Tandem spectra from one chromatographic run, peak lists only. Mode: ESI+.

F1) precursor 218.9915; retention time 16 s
[[82.9315, 1000]  [85.0148, 191]  [90.9621, 235]  [104.0926, 203]  [150.9515, 161]  [160.0068, 572]  [160.9920, 330]  [162.0212, 186]  [177.0342, 138]  [203.0202, 146]]

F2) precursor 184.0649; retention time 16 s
[[125.0010, 824]  [143.0085, 115]  [184.0645, 1000]]

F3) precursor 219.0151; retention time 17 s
[[85.0244, 571]  [101.0703, 164]  [104.1115, 238]  [116.0376, 203]  [131.0140, 164]  [159.0181, 403]  [159.0549, 208]  [160.0268, 913]  [162.0420, 1000]  [198.0492, 268]]

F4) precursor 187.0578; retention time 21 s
[[117.0559, 59]  [118.0633, 59]  [126.0931, 67]  [127.0316, 57]  [127.1208, 55]  [128.0729, 64]  [129.0731, 64]  [146.0620, 236]  [168.1025, 195]  [187.0585, 1000]]

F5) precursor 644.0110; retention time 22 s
[[135.0019, 58]  [164.9198, 33]  [176.0655, 84]  [191.0400, 57]  [203.0536, 164]  [221.0638, 18]  [226.0410, 28]  [277.9641, 18]  [348.0373, 20]  [644.0126, 1000]]

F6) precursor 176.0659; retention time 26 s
[[84.9573, 48]  [86.9965, 69]  [112.8776, 47]  [116.0695, 166]  [133.0996, 47]  [149.0245, 51]  [157.1151, 51]  [159.0780, 180]  [160.0799, 72]  [176.0653, 1000]]

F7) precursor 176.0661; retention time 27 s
[[97.0651, 61]  [98.0608, 65]  [116.0721, 286]  [149.0222, 108]  [158.0930, 113]  [158.9629, 58]  [159.0755, 155]  [165.0144, 50]  [171.9837, 50]  [176.0661, 1000]]

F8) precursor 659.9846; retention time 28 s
[[164.9191, 399]  [176.0662, 609]  [203.0541, 1000]  [204.0534, 412]  [234.9765, 189]  [249.0682, 321]  [324.9588, 177]  [343.0566, 177]  [360.8737, 218]  [621.8943, 177]]

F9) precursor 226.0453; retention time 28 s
[[104.9917, 223]  [120.0865, 187]  [121.0837, 99]  [128.9531, 91]  [129.0561, 135]  [140.9634, 91]  [151.1452, 101]  [166.0876, 168]  [182.0621, 112]  [226.0451, 1000]]

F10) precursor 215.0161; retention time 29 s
[[80.9469, 167]  [84.9597, 220]  [100.0789, 157]  [101.0304, 143]  [127.9779, 197]  [132.1052, 230]  [149.9422, 210]  [154.0819, 167]  [183.0191, 147]  [215.0181, 1000]]

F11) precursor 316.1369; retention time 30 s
[[80.9481, 250]  [132.1017, 956]  [133.1081, 103]  [149.0193, 358]  [154.9677, 168]  [156.1400, 161]  [202.0664, 172]  [203.0496, 103]  [209.9214, 86]  [316.1340, 1000]]

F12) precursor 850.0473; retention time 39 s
[[80.9461, 169]  [203.0544, 206]  [234.9675, 121]  [632.0151, 139]  [644.0045, 126]  [675.9859, 115]  [807.9990, 1000]  [808.9409, 129]  [808.9982, 351]  [850.0456, 247]]

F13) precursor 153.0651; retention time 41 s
[[89.0193, 39]  [93.0332, 123]  [107.0022, 106]  [107.0821, 63]  [117.0962, 55]  [125.0583, 57]  [125.0787, 61]  [134.9342, 84]  [138.9008, 88]  [153.0658, 1000]]

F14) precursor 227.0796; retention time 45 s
[[110.0616, 203]  [113.9673, 209]  [120.0822, 423]  [121.0851, 209]  [145.9509, 187]  [151.1494, 214]  [166.0878, 720]  [183.1120, 214]  [215.0446, 236]  [227.0812, 1000]]

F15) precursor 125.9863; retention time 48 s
[[78.9965, 64]  [84.9118, 84]  [84.9391, 77]  [84.9596, 1000]  [85.9624, 73]  [88.9325, 53]  [89.9406, 108]  [102.9700, 126]  [124.0903, 88]]

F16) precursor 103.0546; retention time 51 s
[[84.9594, 260]  [103.0535, 1000]]

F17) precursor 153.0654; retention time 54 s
[[92.0498, 35]  [95.0121, 50]  [97.0070, 46]  [106.0624, 33]  [110.0628, 83]  [123.0263, 37]  [124.9998, 30]  [136.0371, 160]  [147.0035, 47]  [153.0675, 1000]]

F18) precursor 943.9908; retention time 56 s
[[210.0530, 81]  [258.1022, 55]  [390.9433, 58]  [422.9121, 54]  [423.9360, 83]  [480.9176, 60]  [519.0699, 55]  [601.5500, 54]  [678.4436, 52]  [943.9933, 1000]]

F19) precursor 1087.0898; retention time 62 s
[[120.0813, 44]  [166.0852, 112]  [227.9230, 45]  [247.9301, 31]  [565.9569, 61]  [677.9808, 71]  [789.9909, 90]  [922.0085, 1000]  [923.0082, 146]]

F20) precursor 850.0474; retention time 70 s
[[175.9883, 70]  [315.9496, 78]  [419.0655, 74]  [451.9594, 72]  [490.0441, 83]  [530.0264, 81]  [708.6218, 72]  [807.9993, 1000]  [808.9957, 255]  [850.0461, 116]]

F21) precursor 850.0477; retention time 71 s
[[155.9807, 92]  [165.9460, 92]  [246.9250, 112]  [462.0082, 98]  [523.9594, 96]  [642.0694, 96]  [644.0110, 108]  [808.0023, 1000]  [809.0091, 392]  [850.0523, 122]]

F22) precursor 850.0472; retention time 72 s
[[227.9258, 109]  [245.9411, 131]  [431.9406, 174]  [543.9634, 109]  [562.1196, 122]  [563.9720, 159]  [666.1083, 109]  [808.0001, 1000]  [808.9991, 390]  [850.0455, 208]]

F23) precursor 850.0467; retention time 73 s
[[153.0034, 121]  [212.9108, 121]  [250.9176, 126]  [286.9973, 133]  [537.0992, 126]  [583.9746, 101]  [655.9706, 111]  [695.9743, 143]  [808.0056, 1000]  [808.9916, 190]]

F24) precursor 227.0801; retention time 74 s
[[98.9870, 58]  [120.0816, 1000]  [121.0835, 36]  [166.0856, 778]  [167.0895, 203]  [172.1048, 59]  [184.9662, 43]  [186.8919, 34]  [205.0431, 57]  [227.0809, 69]]

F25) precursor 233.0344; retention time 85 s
[[84.9583, 1000]  [116.9636, 225]  [143.9967, 316]  [165.0050, 182]  [173.0810, 187]  [181.0420, 321]  [187.0257, 273]  [190.9645, 364]  [193.0284, 187]  [215.0055, 239]]

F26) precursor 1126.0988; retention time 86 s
[[146.0586, 105]  [159.0941, 216]  [188.0713, 494]  [189.0741, 137]  [203.0502, 99]  [204.0532, 99]  [205.0973, 1000]  [206.1057, 137]  [657.9878, 111]  [922.0075, 580]]

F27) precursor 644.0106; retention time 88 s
[[189.0681, 115]  [226.9799, 97]  [292.7695, 76]  [339.0203, 97]  [339.0538, 81]  [434.9917, 74]  [518.8194, 86]  [590.8878, 94]  [609.0185, 97]  [644.0137, 1000]]

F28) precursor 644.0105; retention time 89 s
[[218.0385, 101]  [227.0823, 76]  [234.9589, 78]  [325.0472, 92]  [388.9897, 73]  [400.9572, 85]  [541.0036, 80]  [550.2718, 82]  [602.9456, 85]  [644.0124, 1000]]

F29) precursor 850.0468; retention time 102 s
[[185.9594, 100]  [188.0701, 157]  [228.9023, 138]  [307.9990, 110]  [459.4540, 131]  [515.9402, 112]  [637.5504, 100]  [807.9993, 1000]  [809.0093, 234]  [850.0455, 222]]

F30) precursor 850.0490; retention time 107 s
[[212.9119, 111]  [228.9156, 116]  [245.9432, 103]  [319.9276, 107]  [321.9904, 109]  [337.9356, 98]  [625.9011, 103]  [807.9968, 1000]  [809.0215, 197]  [850.0456, 168]]

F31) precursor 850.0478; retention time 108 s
[[227.9225, 80]  [230.9203, 82]  [233.0933, 139]  [297.9225, 92]  [319.9318, 106]  [563.9639, 78]  [680.8893, 88]  [696.0239, 86]  [808.0053, 1000]  [809.0038, 212]]

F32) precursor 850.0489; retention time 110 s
[[161.0170, 97]  [227.0816, 210]  [299.9281, 99]  [376.9249, 83]  [629.9351, 87]  [632.3807, 95]  [675.9638, 133]  [808.0031, 1000]  [808.9939, 165]  [850.0411, 347]]

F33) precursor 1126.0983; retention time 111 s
[[146.0614, 197]  [170.0645, 73]  [188.0701, 941]  [189.0755, 146]  [203.0509, 97]  [205.0965, 1000]  [206.1066, 63]  [789.9861, 93]  [922.0090, 609]  [923.0007, 68]]

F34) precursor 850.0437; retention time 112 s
[[227.9252, 90]  [245.9373, 100]  [246.9210, 105]  [374.9912, 65]  [473.6935, 70]  [535.6285, 67]  [543.9700, 74]  [807.9993, 1000]  [809.0184, 185]  [850.0523, 282]]

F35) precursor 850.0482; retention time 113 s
[[162.9613, 80]  [167.9404, 82]  [228.9214, 83]  [243.9383, 82]  [245.9380, 120]  [249.0622, 89]  [268.9021, 78]  [391.9316, 80]  [808.0021, 1000]  [809.0221, 186]]

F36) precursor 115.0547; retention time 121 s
[[86.0587, 236]  [89.0390, 179]  [99.0458, 382]  [115.0576, 1000]]

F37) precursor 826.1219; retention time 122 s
[[188.0688, 510]  [205.0957, 379]  [227.9282, 76]  [291.9404, 62]  [393.9721, 85]  [415.9722, 83]  [469.1125, 63]  [621.9705, 84]  [622.0289, 1000]  [623.0322, 173]]

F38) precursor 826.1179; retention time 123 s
[[132.0787, 61]  [146.0603, 109]  [188.0699, 167]  [189.0769, 44]  [205.0978, 188]  [206.1009, 83]  [477.9852, 59]  [622.0292, 1000]  [623.0331, 140]  [644.0267, 43]]

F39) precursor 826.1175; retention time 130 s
[[118.0665, 34]  [146.0603, 73]  [188.0713, 281]  [189.0732, 97]  [205.0972, 315]  [206.0973, 51]  [393.9758, 30]  [540.0104, 37]  [622.0282, 1000]  [623.0363, 109]]

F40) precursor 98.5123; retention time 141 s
[[82.0644, 173]  [88.0227, 346]  [96.0085, 1000]  [97.0100, 244]]

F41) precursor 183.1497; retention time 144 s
[[105.0242, 197]  [112.9563, 227]  [113.9618, 354]  [141.9596, 836]  [155.9767, 174]  [156.1363, 1000]  [157.1377, 281]  [159.9715, 850]  [164.0623, 171]  [183.1517, 940]]

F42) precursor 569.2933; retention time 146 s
[[129.1027, 235]  [183.0763, 206]  [234.0843, 181]  [302.9649, 189]  [340.8140, 189]  [356.9679, 206]  [399.2023, 210]  [460.1435, 198]  [489.3089, 227]  [569.2943, 1000]]

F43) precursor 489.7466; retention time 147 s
[[110.0710, 251]  [132.9552, 154]  [191.0018, 178]  [229.1501, 162]  [287.1480, 170]  [309.0142, 224]  [311.1012, 166]  [351.6920, 185]  [416.7225, 158]  [489.7501, 1000]]

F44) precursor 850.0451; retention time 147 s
[[155.9831, 81]  [202.0849, 121]  [215.0645, 93]  [245.9420, 109]  [273.9814, 119]  [649.9332, 81]  [808.0095, 1000]  [808.0907, 87]  [808.9988, 335]  [850.0538, 107]]

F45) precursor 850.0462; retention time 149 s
[[162.9631, 125]  [182.9684, 182]  [447.9612, 120]  [449.9607, 196]  [585.6837, 130]  [675.9922, 147]  [807.9912, 1000]  [809.0178, 253]  [810.0056, 128]  [850.0354, 255]]

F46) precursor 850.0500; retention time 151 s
[[257.9492, 81]  [293.9433, 98]  [340.9261, 77]  [449.0200, 71]  [520.7356, 77]  [636.1293, 83]  [807.8773, 81]  [808.0061, 1000]  [808.9976, 143]  [850.0386, 165]]

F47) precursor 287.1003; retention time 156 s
[[120.0472, 165]  [124.0914, 102]  [151.0448, 88]  [174.9639, 92]  [181.0183, 83]  [239.0263, 83]  [263.0048, 120]  [269.0153, 86]  [275.0721, 98]  [287.1026, 1000]]

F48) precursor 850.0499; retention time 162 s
[[84.0452, 91]  [224.1368, 107]  [232.9217, 161]  [299.9210, 96]  [613.4810, 102]  [675.9853, 91]  [808.0078, 1000]  [809.0032, 250]  [847.5861, 100]  [850.0422, 170]]

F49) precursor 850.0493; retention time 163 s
[[243.9396, 65]  [299.9254, 99]  [318.9347, 71]  [396.8726, 68]  [463.2286, 80]  [563.9654, 82]  [726.3512, 74]  [807.9996, 1000]  [808.9942, 216]  [850.0591, 159]]

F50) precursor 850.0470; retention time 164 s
[[228.9133, 88]  [240.1525, 86]  [271.9284, 91]  [543.9609, 109]  [598.5949, 103]  [675.9730, 104]  [684.1581, 84]  [807.9969, 1000]  [808.9783, 81]  [850.0530, 126]]

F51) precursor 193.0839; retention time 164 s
[[88.0366, 267]  [104.0072, 259]  [105.0686, 259]  [132.0032, 356]  [133.0635, 267]  [136.0450, 326]  [150.9373, 289]  [169.9535, 222]  [191.0977, 259]  [193.0857, 1000]]

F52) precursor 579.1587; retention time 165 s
[[235.0861, 89]  [300.1713, 89]  [301.0732, 1000]  [303.0708, 93]  [342.0671, 113]  [364.1992, 93]  [408.3932, 135]  [429.9851, 102]  [446.9059, 106]  [452.9345, 102]]

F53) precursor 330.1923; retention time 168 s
[[83.0480, 108]  [85.0275, 269]  [119.0508, 108]  [124.0866, 100]  [136.0767, 375]  [251.0510, 116]  [292.1591, 135]  [301.1531, 108]  [309.8861, 103]  [330.1919, 1000]]

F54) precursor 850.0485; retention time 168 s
[[127.0597, 126]  [227.9267, 150]  [245.9381, 192]  [246.9229, 136]  [319.9281, 173]  [366.8804, 129]  [675.9698, 152]  [808.0073, 1000]  [809.0036, 155]  [850.0441, 310]]

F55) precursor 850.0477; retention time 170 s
[[245.9328, 141]  [247.0119, 126]  [358.9405, 118]  [543.9578, 149]  [622.2798, 136]  [807.1611, 107]  [807.9042, 147]  [807.9998, 1000]  [809.0234, 202]  [826.1984, 107]]

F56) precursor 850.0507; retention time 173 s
[[224.0178, 126]  [244.9069, 121]  [249.9639, 118]  [296.0544, 108]  [299.9291, 211]  [474.9087, 141]  [660.8206, 113]  [808.0005, 1000]  [809.0016, 274]  [850.0422, 191]]

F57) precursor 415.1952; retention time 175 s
[[86.0960, 855]  [132.1013, 1000]  [159.0934, 232]  [175.9616, 186]  [190.0975, 327]  [219.1343, 236]  [229.1177, 194]  [306.1185, 407]  [383.6871, 293]  [406.1868, 300]]

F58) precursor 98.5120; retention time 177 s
[[78.0003, 250]  [87.0044, 1000]  [89.0155, 73]  [96.0123, 226]]

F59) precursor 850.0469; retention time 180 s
[[225.1072, 104]  [243.9436, 138]  [245.9341, 170]  [359.9454, 150]  [379.0945, 120]  [675.9868, 90]  [786.7539, 100]  [807.9966, 1000]  [808.9453, 108]  [850.0563, 216]]

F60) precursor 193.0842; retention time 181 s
[[117.0120, 220]  [135.0458, 780]  [142.9617, 181]  [143.9720, 196]  [149.0837, 162]  [149.9307, 167]  [168.9456, 181]  [169.0805, 240]  [174.9927, 191]  [193.0852, 1000]]

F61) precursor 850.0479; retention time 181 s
[[82.9448, 118]  [222.9806, 94]  [475.9246, 127]  [552.5678, 98]  [607.0574, 105]  [759.0397, 127]  [807.8962, 121]  [808.0048, 1000]  [815.3538, 121]  [850.0583, 145]]

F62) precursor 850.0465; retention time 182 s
[[137.0771, 91]  [203.0528, 108]  [280.9282, 95]  [319.9223, 104]  [334.0753, 102]  [620.3731, 89]  [807.9998, 1000]  [808.0662, 104]  [808.9961, 226]  [850.0409, 98]]

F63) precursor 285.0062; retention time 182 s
[[117.0590, 236]  [143.0711, 134]  [145.0511, 122]  [211.9902, 103]  [223.9717, 131]  [225.9691, 1000]  [265.9779, 167]  [266.9850, 125]  [267.9771, 583]  [268.9797, 102]]

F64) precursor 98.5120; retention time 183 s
[[79.0182, 193]  [79.9824, 104]  [82.9978, 238]  [86.0061, 391]  [87.0037, 916]  [88.0156, 69]  [91.0103, 223]  [94.0301, 153]  [95.0071, 223]  [96.0089, 1000]]

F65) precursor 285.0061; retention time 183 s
[[117.0570, 190]  [143.0730, 291]  [158.0834, 136]  [223.9670, 144]  [225.9681, 456]  [265.9837, 245]  [266.9833, 156]  [267.9818, 1000]  [268.9861, 133]  [285.0035, 133]]

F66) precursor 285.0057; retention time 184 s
[[117.0597, 178]  [143.0733, 164]  [144.0434, 70]  [223.9703, 161]  [225.9693, 450]  [265.9812, 306]  [266.9825, 112]  [267.9799, 1000]  [268.9837, 85]  [285.0084, 130]]

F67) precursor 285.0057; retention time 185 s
[[117.0566, 234]  [143.0714, 131]  [145.0546, 84]  [223.9713, 236]  [225.9682, 537]  [265.9830, 228]  [266.9838, 177]  [267.9802, 1000]  [268.9811, 122]  [285.0046, 120]]

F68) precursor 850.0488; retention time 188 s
[[155.0002, 92]  [155.9848, 86]  [319.9418, 125]  [333.9952, 92]  [402.7759, 88]  [493.2171, 86]  [644.9875, 90]  [675.9938, 188]  [807.9995, 1000]  [809.0036, 139]]

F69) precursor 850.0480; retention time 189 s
[[213.9933, 84]  [264.9410, 103]  [339.9486, 113]  [451.9705, 113]  [643.9980, 129]  [675.9950, 142]  [808.0079, 1000]  [809.0148, 166]  [831.5835, 101]  [844.1344, 105]]

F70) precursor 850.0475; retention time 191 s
[[151.0881, 65]  [355.0583, 64]  [359.9490, 89]  [471.9610, 158]  [514.2955, 77]  [754.8322, 67]  [757.1091, 73]  [805.6355, 73]  [808.0009, 1000]  [809.0174, 122]]

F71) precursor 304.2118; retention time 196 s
[[85.0294, 498]  [97.1000, 81]  [144.0792, 79]  [145.0529, 99]  [188.0719, 84]  [227.1269, 91]  [245.0364, 83]  [245.1413, 96]  [263.0449, 105]  [304.2139, 1000]]

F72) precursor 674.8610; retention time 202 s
[[86.0932, 221]  [109.0536, 166]  [159.0847, 175]  [407.2332, 201]  [427.4968, 188]  [430.2293, 156]  [462.4763, 159]  [587.8839, 166]  [642.9874, 166]  [674.8575, 1000]]

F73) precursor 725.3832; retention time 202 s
[[159.0896, 166]  [173.1257, 194]  [193.1074, 175]  [203.0583, 158]  [239.1122, 332]  [300.1815, 158]  [378.1890, 166]  [481.2460, 177]  [659.8182, 175]  [725.3832, 1000]]

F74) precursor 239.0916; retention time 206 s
[[133.0626, 91]  [149.0946, 81]  [156.9879, 55]  [165.0551, 151]  [179.0716, 804]  [193.0880, 1000]  [194.0894, 175]  [198.0106, 57]  [221.0824, 250]  [239.0938, 950]]

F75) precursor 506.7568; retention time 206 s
[[84.0801, 350]  [86.0962, 184]  [102.0536, 314]  [104.0533, 675]  [129.1017, 1000]  [130.0508, 234]  [213.0911, 296]  [216.1362, 179]  [226.1209, 213]  [506.7554, 833]]

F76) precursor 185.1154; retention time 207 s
[[84.9601, 265]  [113.9638, 117]  [125.0964, 65]  [139.1143, 102]  [142.0404, 72]  [156.1361, 68]  [157.1425, 211]  [160.0736, 66]  [161.0099, 120]  [185.1154, 1000]]

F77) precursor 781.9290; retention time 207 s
[[84.0793, 442]  [129.1019, 1000]  [180.0718, 435]  [222.9592, 326]  [344.1375, 370]  [344.9188, 362]  [580.8176, 355]  [617.4984, 341]  [691.3583, 341]  [781.9307, 833]]

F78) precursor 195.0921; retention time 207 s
[[83.0209, 707]  [130.0662, 815]  [134.9875, 569]  [135.0027, 523]  [135.0459, 569]  [148.0769, 1000]  [153.9497, 676]  [154.9474, 600]  [167.0939, 538]  [176.0685, 523]]

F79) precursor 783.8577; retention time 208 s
[[129.1035, 558]  [130.1078, 236]  [156.1285, 274]  [299.1033, 231]  [299.1646, 221]  [323.0118, 212]  [612.9084, 250]  [619.6038, 255]  [781.9218, 765]  [783.8547, 1000]]

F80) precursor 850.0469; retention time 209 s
[[144.0708, 119]  [182.9656, 125]  [202.8950, 133]  [204.0862, 165]  [217.9922, 133]  [291.9373, 168]  [319.9265, 209]  [447.1893, 135]  [711.6053, 119]  [807.9984, 1000]]

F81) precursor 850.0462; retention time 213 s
[[228.0143, 116]  [392.9863, 93]  [415.4845, 105]  [549.0186, 89]  [672.1632, 95]  [721.8492, 105]  [758.9088, 101]  [808.0085, 1000]  [809.0139, 163]  [846.4502, 103]]

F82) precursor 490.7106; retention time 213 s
[[81.0716, 104]  [86.0961, 185]  [110.0709, 140]  [111.0699, 106]  [227.0643, 142]  [290.1014, 115]  [317.1567, 144]  [373.1369, 185]  [410.6757, 119]  [490.7116, 1000]]

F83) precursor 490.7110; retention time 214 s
[[110.0681, 59]  [111.0774, 46]  [265.0195, 43]  [407.2960, 46]  [434.1687, 56]  [434.6921, 43]  [437.9295, 46]  [481.7040, 57]  [487.2960, 45]  [490.7127, 1000]]

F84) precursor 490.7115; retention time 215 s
[[110.0714, 84]  [191.0115, 65]  [191.1417, 81]  [223.0945, 65]  [254.1569, 68]  [313.2226, 68]  [434.1551, 101]  [434.6716, 155]  [473.1632, 86]  [490.7106, 1000]]

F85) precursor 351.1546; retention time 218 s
[[148.0744, 364]  [162.0953, 225]  [163.0910, 166]  [190.0889, 245]  [205.1004, 257]  [206.0999, 261]  [207.1195, 233]  [233.1279, 190]  [253.0973, 217]  [351.1588, 1000]]

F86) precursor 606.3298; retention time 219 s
[[86.0971, 213]  [159.0894, 129]  [362.2307, 83]  [379.2524, 87]  [407.2522, 131]  [475.2371, 87]  [484.7395, 107]  [531.7789, 104]  [532.2780, 101]  [606.3311, 1000]]

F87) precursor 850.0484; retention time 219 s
[[227.9226, 96]  [234.9635, 98]  [290.8355, 93]  [295.1663, 95]  [608.0479, 85]  [645.0515, 78]  [695.8210, 95]  [808.0024, 1000]  [809.0013, 275]  [850.0385, 197]]

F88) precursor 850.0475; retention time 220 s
[[157.1024, 141]  [255.0856, 105]  [633.7834, 100]  [653.0941, 100]  [675.9705, 105]  [690.8798, 109]  [691.2868, 95]  [737.5144, 114]  [808.0002, 1000]  [808.9970, 298]]

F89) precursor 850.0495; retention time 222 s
[[144.9605, 144]  [302.1001, 141]  [520.1123, 144]  [526.8658, 152]  [641.7888, 138]  [652.9546, 150]  [653.2957, 161]  [676.0011, 197]  [807.9919, 1000]  [808.9990, 229]]

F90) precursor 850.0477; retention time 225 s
[[246.9222, 145]  [281.1205, 115]  [393.9429, 87]  [405.0919, 87]  [477.2631, 89]  [563.9677, 99]  [632.9881, 87]  [670.5316, 131]  [808.0001, 1000]  [808.9639, 131]]

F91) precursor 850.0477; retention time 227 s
[[96.9052, 106]  [240.9815, 104]  [246.9198, 115]  [394.0104, 147]  [500.9818, 129]  [540.8936, 111]  [807.9484, 201]  [808.0027, 1000]  [809.0031, 251]  [850.0424, 224]]

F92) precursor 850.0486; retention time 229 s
[[319.9215, 100]  [320.9340, 104]  [432.2123, 133]  [474.9342, 90]  [506.8499, 90]  [543.9657, 102]  [655.9584, 131]  [675.9722, 235]  [808.0001, 1000]  [809.0002, 157]]

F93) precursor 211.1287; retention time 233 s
[[84.9592, 412]  [95.0168, 110]  [105.0364, 191]  [107.0856, 125]  [144.0046, 137]  [149.0603, 1000]  [167.9984, 107]  [171.0678, 245]  [207.0137, 113]  [211.1277, 355]]

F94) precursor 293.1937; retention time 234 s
[[145.0493, 184]  [156.1398, 168]  [194.0861, 271]  [211.1287, 687]  [212.0950, 516]  [220.1347, 1000]  [230.1078, 692]  [248.1179, 530]  [257.1191, 201]  [279.6893, 654]]

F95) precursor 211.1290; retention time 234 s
[[105.0325, 560]  [140.9623, 272]  [143.9928, 264]  [147.0670, 352]  [149.0573, 1000]  [150.1213, 280]  [169.0774, 312]  [199.1036, 312]  [202.1273, 328]  [207.1264, 624]]

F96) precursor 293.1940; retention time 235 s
[[156.1360, 345]  [194.0826, 477]  [211.1288, 1000]  [212.0959, 484]  [220.1292, 939]  [230.1075, 708]  [248.1156, 516]  [257.1251, 363]  [279.6885, 630]  [293.1908, 402]]

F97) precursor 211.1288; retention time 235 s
[[86.9637, 75]  [105.0358, 339]  [149.0585, 1000]  [154.0613, 75]  [187.1091, 79]  [187.1332, 73]  [194.0850, 112]  [195.0806, 92]  [207.1277, 169]  [211.1254, 99]]

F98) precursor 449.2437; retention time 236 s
[[80.9507, 265]  [211.0902, 213]  [233.0753, 237]  [267.0982, 299]  [271.2145, 289]  [275.1527, 218]  [285.1137, 1000]  [299.1471, 261]  [393.0091, 218]  [449.2407, 313]]

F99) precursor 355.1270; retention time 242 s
[[186.9728, 154]  [189.0244, 146]  [202.1073, 161]  [207.1170, 146]  [227.0325, 146]  [235.1283, 146]  [320.6591, 183]  [323.1014, 890]  [324.1322, 150]  [355.1299, 1000]]

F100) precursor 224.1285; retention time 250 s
[[87.0215, 68]  [147.9679, 75]  [150.0896, 138]  [177.0313, 77]  [177.0533, 64]  [187.0216, 78]  [195.0896, 81]  [195.1341, 58]  [200.1003, 64]  [224.1300, 1000]]

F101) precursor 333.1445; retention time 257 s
[[174.0885, 117]  [177.0901, 116]  [186.0864, 111]  [188.0784, 106]  [191.0799, 200]  [215.1170, 119]  [287.1375, 141]  [301.1235, 197]  [315.1382, 412]  [333.1418, 1000]]

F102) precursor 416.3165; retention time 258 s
[[211.1239, 63]  [212.1279, 47]  [225.1005, 50]  [239.1271, 48]  [271.1460, 57]  [284.1177, 52]  [299.1393, 1000]  [300.1431, 188]  [301.1469, 55]  [416.3161, 600]]

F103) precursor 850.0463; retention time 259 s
[[199.1027, 104]  [250.9183, 126]  [270.1212, 99]  [276.8081, 101]  [327.2119, 97]  [675.9948, 155]  [694.0007, 101]  [807.9936, 1000]  [810.0054, 145]  [850.0417, 207]]

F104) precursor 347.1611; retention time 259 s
[[111.0862, 129]  [171.0938, 101]  [184.9872, 119]  [188.0729, 131]  [188.1094, 110]  [215.1177, 1000]  [217.1258, 183]  [269.1313, 244]  [316.1337, 124]  [347.1641, 752]]

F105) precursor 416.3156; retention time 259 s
[[195.0981, 50]  [211.1206, 49]  [225.0999, 61]  [271.1437, 55]  [273.1056, 47]  [284.1131, 74]  [299.1389, 1000]  [300.1409, 168]  [322.0543, 43]  [416.3172, 450]]

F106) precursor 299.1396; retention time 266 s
[[121.1005, 139]  [180.0823, 113]  [211.1250, 119]  [212.1248, 195]  [224.0943, 157]  [225.0986, 143]  [226.1025, 175]  [236.1096, 133]  [239.1168, 111]  [299.1415, 1000]]

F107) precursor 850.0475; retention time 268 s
[[195.1051, 95]  [227.9323, 95]  [247.9309, 95]  [299.9267, 137]  [511.0714, 129]  [724.9150, 95]  [807.9078, 129]  [807.9972, 1000]  [809.0031, 282]  [850.0389, 122]]

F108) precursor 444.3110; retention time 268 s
[[169.0909, 64]  [204.8397, 77]  [238.1098, 64]  [242.9768, 73]  [255.1176, 67]  [276.1334, 82]  [279.2032, 65]  [299.1355, 231]  [370.2697, 71]  [444.3120, 1000]]

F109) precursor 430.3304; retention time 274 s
[[112.0737, 143]  [130.9304, 146]  [145.0459, 159]  [279.9849, 150]  [300.1198, 153]  [312.0951, 143]  [333.1191, 140]  [356.0542, 133]  [428.3217, 133]  [430.3284, 1000]]

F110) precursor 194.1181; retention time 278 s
[[95.0838, 133]  [97.0281, 149]  [98.9898, 104]  [101.9838, 145]  [116.9686, 120]  [133.0637, 154]  [170.9848, 191]  [188.0175, 95]  [189.0560, 154]  [194.1198, 1000]]

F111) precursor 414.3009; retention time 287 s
[[102.9829, 194]  [107.0824, 159]  [173.1324, 162]  [192.0796, 166]  [215.1803, 226]  [321.2665, 150]  [324.7045, 146]  [339.2669, 287]  [340.2860, 153]  [414.2965, 1000]]

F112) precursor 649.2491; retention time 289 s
[[217.0313, 304]  [251.0802, 312]  [255.1120, 538]  [281.1223, 439]  [299.1417, 526]  [325.1152, 870]  [417.9181, 320]  [631.2483, 842]  [632.2592, 407]  [649.2531, 1000]]

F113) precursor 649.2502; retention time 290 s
[[249.0905, 244]  [299.1425, 510]  [301.1210, 468]  [305.1156, 199]  [325.1218, 1000]  [326.1232, 330]  [327.1205, 263]  [452.2705, 414]  [631.2279, 218]  [649.2552, 365]]

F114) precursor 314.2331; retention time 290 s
[[85.0269, 548]  [119.8371, 72]  [124.0479, 75]  [213.0080, 94]  [227.1221, 112]  [254.1458, 73]  [255.1104, 94]  [299.1433, 399]  [312.2158, 121]  [314.2359, 1000]]

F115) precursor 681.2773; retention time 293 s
[[212.0933, 113]  [214.1320, 124]  [271.1452, 121]  [299.1385, 634]  [300.1403, 214]  [322.1082, 119]  [369.1358, 144]  [429.1679, 1000]  [430.1710, 260]  [479.1692, 124]]

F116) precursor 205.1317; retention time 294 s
[[77.0059, 72]  [133.0609, 74]  [144.9938, 115]  [146.1059, 74]  [163.1159, 221]  [178.1231, 90]  [179.1197, 74]  [191.0600, 82]  [193.9950, 82]  [205.1329, 1000]]

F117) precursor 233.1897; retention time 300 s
[[83.0222, 65]  [84.9605, 113]  [91.0466, 62]  [131.0048, 68]  [161.0531, 62]  [213.0967, 72]  [217.1229, 74]  [217.1596, 173]  [218.1616, 106]  [233.1920, 1000]]

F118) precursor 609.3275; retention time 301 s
[[124.0738, 141]  [136.0847, 141]  [180.1025, 1000]  [181.1087, 214]  [184.0747, 428]  [265.1891, 141]  [267.1132, 165]  [303.1710, 726]  [304.1697, 249]  [484.2495, 247]]

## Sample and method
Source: Homo sapiens
Mass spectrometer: maXis 4G
Preparation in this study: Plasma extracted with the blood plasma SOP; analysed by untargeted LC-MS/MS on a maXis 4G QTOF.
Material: blood plasma
Clinical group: healthy
Study: Nobel twin study blood plasma
